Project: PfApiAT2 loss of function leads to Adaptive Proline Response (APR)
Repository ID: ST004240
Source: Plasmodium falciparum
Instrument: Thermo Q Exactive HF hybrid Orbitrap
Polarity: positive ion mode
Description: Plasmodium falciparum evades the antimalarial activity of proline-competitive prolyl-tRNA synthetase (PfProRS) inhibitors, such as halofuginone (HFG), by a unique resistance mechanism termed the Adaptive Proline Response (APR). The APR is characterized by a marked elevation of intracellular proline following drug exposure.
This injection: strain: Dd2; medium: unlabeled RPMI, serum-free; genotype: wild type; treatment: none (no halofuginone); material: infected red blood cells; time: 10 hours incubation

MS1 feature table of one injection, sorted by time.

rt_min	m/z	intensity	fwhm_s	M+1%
7.94	90.977	4.3e5	12	-
7.94	124.087	5.7e5	2	-
7.94	134.019	4.6e5	3	-
7.95	405.984	3.0e5	4	-
7.95	455.250	2.9e5	6	-
7.95	84.911	4.8e5	4	-
7.96	410.410	2.9e5	3	27
7.97	520.316	1.6e6	3	27
7.97	90.091	8.4e5	2	-
7.97	390.010	5.3e5	3	14
7.97	504.342	4.5e5	3	28
7.97	215.088	2.8e5	19	-
7.97	352.054	1.5e6	4	12
7.97	384.002	4.3e5	3	-
7.97	374.036	4.1e5	3	-
7.97	205.082	4.0e5	4	-
7.98	179.048	1.7e6	3	6
7.98	368.028	1.3e6	4	-
7.98	347.093	6.2e5	3	-
7.98	380.148	4.6e5	4	-
7.98	147.076	4.2e5	5	-
7.98	195.080	3.3e5	3	-
7.98	482.360	2.2e6	3	27
7.98	233.035	5.9e5	2	-
7.99	327.129	1.3e6	3	16
7.99	233.059	5.2e5	2	-
7.99	466.329	3.9e5	3	-
7.99	590.153	3.3e5	3	-
7.99	90.091	1.3e6	3	6
7.99	378.132	3.5e5	3	-
8.00	323.009	3.9e5	4	-
8.00	72.081	3.1e5	4	-
8.00	475.203	5.8e5	5	-
8.00	553.116	5.3e5	4	28
8.00	384.394	3.0e5	3	-
8.01	132.065	1.6e6	2	-
8.01	120.102	4.1e5	9	-
8.01	280.062	9.3e5	8	13
8.01	568.171	8.9e5	3	-
8.01	159.030	6.6e5	21	-
8.01	284.073	3.5e5	3	-
8.01	300.150	2.8e5	2	-
8.02	302.114	5.0e5	7	-
8.02	538.145	3.9e5	7	-
8.02	396.137	3.5e5	2	-
8.02	559.123	2.9e5	3	-
8.02	546.190	2.2e6	4	23
8.02	374.155	2.0e6	4	21
8.02	160.023	4.0e5	35	-
8.02	539.139	3.6e5	2	-
8.03	775.240	9.0e5	5	-
8.03	99.091	6.9e5	2	-
8.03	522.171	4.7e5	6	-
8.03	414.234	3.6e5	4	-
8.03	791.213	3.0e5	4	-
8.03	361.171	3.0e5	2	-
8.03	612.253	1.0e6	3	41
8.03	242.098	3.0e5	3	-
8.03	761.264	3.0e5	5	-
8.04	636.334	9.3e5	4	40
8.04	370.163	5.2e5	2	-
8.04	133.061	2.4e6	2	-
8.04	502.185	6.8e5	4	-
8.04	586.168	4.4e5	5	-
8.05	754.260	1.1e6	3	73
8.05	99.091	9.3e5	2	-
8.05	131.118	5.8e5	7	-
8.05	238.687	5.8e5	5	-
8.05	519.155	2.7e5	3	-
8.05	715.302	1.7e6	2	27
8.05	371.159	7.8e5	3	-
8.05	760.268	4.8e5	5	-
8.05	212.074	3.8e5	3	-
8.06	81.919	5.6e5	3	-
8.06	239.529	5.4e5	4	-
8.06	152.036	4.9e5	3	-
8.06	312.195	3.9e5	6	-
8.06	119.300	3.0e5	3	-
8.06	753.257	3.1e6	4	-
8.06	242.113	4.2e5	3	-
8.06	468.344	3.6e5	5	-
8.07	759.265	1.9e6	5	-
8.07	76.039	1.1e6	4	-
8.08	261.073	6.2e5	7	-
8.08	214.100	2.8e5	3	-
8.08	87.055	6.6e5	5	-
8.08	281.055	5.3e5	7	-
8.08	797.220	4.0e5	3	-
8.08	776.242	3.8e5	5	-
8.08	777.238	3.2e5	5	-
8.09	84.081	1.4e6	1	-
8.09	521.168	2.2e6	6	-
8.09	537.143	2.0e6	7	-
8.09	469.196	1.8e6	3	19
8.09	483.212	1.4e6	2	-
8.09	277.077	6.8e5	3	-
8.09	272.160	5.7e5	3	-
8.09	277.041	3.5e5	2	-
8.09	284.163	1.6e6	7	-
8.09	116.034	9.6e5	4	-
